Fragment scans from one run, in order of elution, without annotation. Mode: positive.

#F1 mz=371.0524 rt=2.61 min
mass = 59.0636 116.9663 134.9805 195.0359 250.9981 268.9495 310.9942 329.0092 353.3303 371.0568
intensity = 0.10 0.43 0.11 0.57 0.10 0.16 0.26 0.13 0.12 1.00

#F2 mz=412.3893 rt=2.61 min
mass = 59.0628 217.0167 218.0220 232.9857 352.3245 377.3423 395.2390 395.3173 395.3543 412.3915
intensity = 0.71 0.20 0.19 0.06 0.05 0.09 0.04 0.04 0.18 1.00

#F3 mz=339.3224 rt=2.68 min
mass = 98.9746 117.0033 158.9967 159.0304 177.0052 219.0208 219.0574 256.9612 279.0769 321.2065
intensity = 0.52 0.20 1.00 0.17 0.23 0.23 0.37 0.36 0.29 0.42

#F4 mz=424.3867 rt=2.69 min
mass = 59.0621 89.0603 133.0858 149.0247 239.1484 389.3071 407.2412 407.2886 407.3391 424.3907
intensity = 0.31 0.27 0.22 0.31 0.95 0.08 0.19 0.28 1.00 0.87

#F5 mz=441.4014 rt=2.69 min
mass = 59.0624 172.9433 321.2097 339.2219 357.2308 381.2337 381.2577 399.2633 424.3485 441.4066
intensity = 0.12 0.05 1.00 0.39 0.05 0.21 0.12 0.07 0.04 0.07

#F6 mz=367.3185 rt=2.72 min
mass = 59.0630 95.0797 129.1001 149.1329 165.1656 233.2246 250.2139 263.0140 350.3033 367.3231
intensity = 0.40 0.46 0.40 0.21 0.23 0.36 0.18 0.57 0.33 1.00

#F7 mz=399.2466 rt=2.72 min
mass = 57.0756 83.0931 143.0093 199.0699 199.0778 256.9661 299.1608 338.9660 356.9789 399.2522
intensity = 0.11 0.11 0.06 0.09 0.14 0.15 0.39 0.36 0.25 1.00

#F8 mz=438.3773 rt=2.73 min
mass = 59.0618 133.0859 195.0404 195.1319 239.1496 421.2476 421.3348 421.3576 421.3744 438.3718
intensity = 0.04 0.19 0.06 0.04 0.60 0.09 0.28 0.22 0.32 1.00

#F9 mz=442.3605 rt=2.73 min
mass = 59.0633 123.1119 322.2029 322.2333 323.2283 407.2635 407.3474 407.3870 425.3130 425.3723
intensity = 0.94 0.24 0.33 0.33 0.40 0.22 0.67 1.00 0.34 0.45

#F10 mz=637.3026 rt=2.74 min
mass = 337.0221 393.0852 469.1238 525.1797 581.2436 637.3043
intensity = 0.06 0.05 0.03 0.15 0.52 1.00

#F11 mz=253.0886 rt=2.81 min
mass = 59.0628 116.9678 134.9771 195.0358 253.0892
intensity = 0.31 0.57 0.05 1.00 0.14

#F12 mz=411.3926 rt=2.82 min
mass = 59.0626 217.0179 411.3931
intensity = 0.18 1.00 0.22

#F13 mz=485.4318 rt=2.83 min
mass = 59.0631 175.0105 231.0761 232.0866 324.2311 342.1896 355.2040 356.2009 380.9907 412.2625
intensity = 0.51 0.33 0.31 0.13 0.15 0.20 0.16 1.00 0.24 1.00

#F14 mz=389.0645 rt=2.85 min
mass = 116.9680 134.9782 195.0358 371.0534 389.0655
intensity = 0.32 0.05 1.00 0.24 0.08

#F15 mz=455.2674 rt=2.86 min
mass = 321.2120 339.2206 395.2461 455.2672
intensity = 1.00 0.20 0.22 0.65

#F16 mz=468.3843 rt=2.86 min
mass = 59.0640 109.1009 283.1712 348.2364 433.3907 450.3280 451.3498 451.3821 451.4248 468.3856
intensity = 0.09 0.10 0.40 0.34 0.41 0.26 0.10 0.36 0.21 1.00

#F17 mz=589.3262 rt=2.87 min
mass = 59.0632 201.0428 217.0203 219.0577 395.0734 455.1507 589.3207
intensity = 0.10 0.26 0.04 0.09 1.00 0.05 0.27

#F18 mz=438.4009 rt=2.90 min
mass = 59.0608 89.0614 133.0878 177.1099 239.1478 256.9660 403.3551 421.3589 421.3993 438.4035
intensity = 0.08 0.12 0.24 0.11 1.00 0.12 0.18 0.91 0.06 0.48

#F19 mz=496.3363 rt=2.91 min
mass = 133.0847 177.1129 184.0728 283.1754 355.3250 375.9413 461.3969 478.3387 479.4023 496.3402
intensity = 0.10 0.05 0.16 0.32 0.23 0.05 0.06 0.12 0.15 1.00

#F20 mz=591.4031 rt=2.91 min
mass = 59.0638 195.0378 409.8775 427.0005 432.2558 471.0033 515.3022 529.1995 530.2064 533.3511
intensity = 0.08 0.20 0.06 0.11 0.07 0.07 0.09 0.15 0.07 1.00

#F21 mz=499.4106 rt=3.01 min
mass = 59.0632 217.0198 305.2331 321.2044 373.9619 379.2827 391.9849 439.2875 464.4111 499.4068
intensity = 0.31 0.18 0.12 0.18 0.09 0.12 0.08 0.55 0.13 1.00

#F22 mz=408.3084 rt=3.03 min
mass = 81.0200 178.1204 206.1522 221.1740 248.1619 250.1769 266.1707 362.3060 406.2912 408.3065
intensity = 0.13 0.08 0.08 0.65 0.11 1.00 0.35 0.27 0.28 0.99

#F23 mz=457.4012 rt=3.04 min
mass = 59.0627 256.9633 293.0067 314.9900 337.2454 355.2644 396.9838 396.9962 422.2582 457.4072
intensity = 1.00 0.43 0.32 0.27 0.24 0.30 0.32 0.30 0.22 0.81

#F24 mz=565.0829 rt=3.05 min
mass = 195.0354 310.9939 311.0035 329.0032 371.0531 565.0828
intensity = 0.27 0.07 0.05 0.12 1.00 0.15

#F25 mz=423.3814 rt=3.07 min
mass = 109.0995 149.0244 214.9505 214.9847 232.9994 346.0208 387.3676 405.3592 405.3759 423.3752
intensity = 0.20 0.37 0.17 0.34 0.29 0.28 0.41 0.27 0.31 1.00

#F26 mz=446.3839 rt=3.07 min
mass = 59.0626 60.0645 127.0783 411.3206 446.3821
intensity = 0.30 0.07 0.05 0.06 1.00

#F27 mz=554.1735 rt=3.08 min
mass = 207.0311 223.0650 225.0428 266.9984 281.0502 297.0869 355.0706 371.1010 537.1426 554.1711
intensity = 0.07 0.30 0.06 0.19 0.26 0.06 0.78 1.00 0.06 0.16

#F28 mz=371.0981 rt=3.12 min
mass = 59.0625 116.9676 195.0378 232.9829 293.0062 310.9958 329.0084 353.0474 353.3569 355.0749
intensity = 0.25 0.57 1.00 0.19 0.14 0.48 0.77 0.20 0.20 0.15

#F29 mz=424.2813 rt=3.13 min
mass = 133.0812 222.1252 237.1460 237.1598 239.1520 389.3495 406.3756 407.2850 407.3419 424.2822
intensity = 0.22 0.12 0.51 0.09 0.32 0.55 0.17 0.22 0.11 1.00

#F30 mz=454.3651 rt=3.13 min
mass = 69.0464 71.0855 149.0223 401.3370 419.3547 419.3896 419.4119 437.3494 437.3962 454.3653
intensity = 0.21 0.08 0.70 0.13 0.26 0.58 0.19 0.40 0.38 1.00

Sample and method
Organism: Mus musculus
Genotype: db/m control
Method: positive ion mode
Health: control
Material: Plasma
Project: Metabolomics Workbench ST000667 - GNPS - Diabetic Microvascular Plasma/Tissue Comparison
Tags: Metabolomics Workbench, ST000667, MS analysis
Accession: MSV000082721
